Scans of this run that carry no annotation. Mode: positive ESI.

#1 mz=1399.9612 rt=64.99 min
#	MZ	Intensity
1	547.598	22
2	548.625	22
3	573.487	52
4	575.741	25
5	576.723	32
6	577.583	22
7	586.502	12
8	601.638	18
9	621.556	21
10	636.559	12
11	797.479	30
12	822.484	19
13	823.522	100
14	824.689	52
15	825.670	55
16	826.724	16
17	840.431	35
18	849.407	26
19	850.739	45
20	851.628	61
21	852.540	41
22	853.794	20
23	877.160	20
24	878.595	13
25	904.928	13
26	913.363	12
27	1003.791	15
28	1037.202	14
29	1198.530	19
30	1340.125	16
31	1341.274	24
32	1354.020	18
33	1379.420	12
34	1381.664	27
35	1382.287	56
36	1383.118	12

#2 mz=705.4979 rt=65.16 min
#	MZ	Intensity
1	184.073	35
2	327.078	19
3	453.219	60
4	579.360	100
5	705.500	83

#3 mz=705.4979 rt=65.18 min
#	MZ	Intensity
1	183.986	3
2	453.244	12
3	579.391	100

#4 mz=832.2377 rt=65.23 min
#	MZ	Intensity
1	147.066	10
2	149.045	26
3	184.074	44
4	185.077	7
5	186.078	4
6	207.033	6
7	221.085	46
8	225.043	15
9	239.096	13
10	266.999	11
11	281.052	46
12	285.010	17
13	299.062	30
14	326.966	6
15	341.018	26
16	344.977	7
17	355.070	100
18	359.029	17
19	400.985	12
20	415.038	23
21	418.996	3
22	429.089	6

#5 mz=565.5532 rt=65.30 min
#	MZ	Intensity
1	113.022	14
2	123.099	6
3	125.057	3
4	127.033	20
5	137.121	5
6	141.051	23
7	150.987	4
8	155.053	20
9	165.064	5
10	169.069	30
11	179.045	5
12	183.105	25
13	197.097	22
14	211.213	8
15	239.168	21
16	253.181	45
17	257.228	9
18	281.312	14
19	291.287	52
20	297.250	49
21	309.262	100
22	536.687	6
23	537.665	7
24	546.821	5
25	547.560	17
26	548.491	4

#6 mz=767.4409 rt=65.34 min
#	MZ	Intensity
1	183.987	10
2	339.959	18
3	375.360	43
4	393.383	100
5	620.670	14
6	621.651	4
7	625.569	9
8	626.600	20
9	642.743	18
10	643.770	6
11	646.731	8
12	647.694	14
13	668.816	13
14	669.570	25
15	707.528	36
16	708.553	17
17	711.641	3
18	723.573	5
19	748.973	8
20	749.746	16
21	750.518	26

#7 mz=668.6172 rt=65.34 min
#	MZ	Intensity
1	266.284	23
2	284.295	32
3	384.384	10
4	632.634	10
5	650.645	100
6	651.649	21

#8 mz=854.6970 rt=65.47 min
#	MZ	Intensity
1	184.017	100
2	184.883	3
3	673.799	8
4	674.873	7
5	713.763	43
6	794.772	16
7	795.760	17

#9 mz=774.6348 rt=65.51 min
#	MZ	Intensity
1	184.005	100
2	221.032	3
3	369.085	3
4	633.671	9
5	731.502	6
6	756.754	7

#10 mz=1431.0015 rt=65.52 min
#	MZ	Intensity
1	576.675	30
2	609.724	44
3	641.530	15
4	660.483	15
5	720.955	15
6	759.740	16
7	770.595	24
8	801.265	19
9	810.977	12
10	839.455	25
11	848.557	14
12	849.678	16
13	852.662	21
14	853.679	16
15	856.568	19
16	857.354	45
17	858.492	37
18	867.679	17
19	871.597	59
20	879.474	30
21	885.619	13
22	1055.940	16
23	1090.032	16
24	1190.062	25
25	1232.187	16
26	1238.257	16
27	1269.064	25
28	1297.112	13
29	1332.853	20
30	1371.577	36
31	1373.463	19
32	1377.031	16
33	1388.169	25
34	1400.460	20
35	1412.284	35
36	1413.308	100

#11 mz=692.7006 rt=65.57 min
#	MZ	Intensity
1	184.073	100

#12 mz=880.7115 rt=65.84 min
#	MZ	Intensity
1	184.000	100
2	184.935	6
3	551.617	3
4	589.529	4
5	592.570	4
6	607.651	3
7	738.827	3
8	739.765	71
9	798.766	3
10	820.767	6
11	821.722	11
12	836.635	4
13	837.773	4
14	862.795	3

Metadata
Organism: Homo sapiens
Acquired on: LTQ Orbitrap Velos
Material: Calu-3 2B4 cells
Treatment: mock infection
Time: 24 hours
Method: lipidomics, positive mode
Project: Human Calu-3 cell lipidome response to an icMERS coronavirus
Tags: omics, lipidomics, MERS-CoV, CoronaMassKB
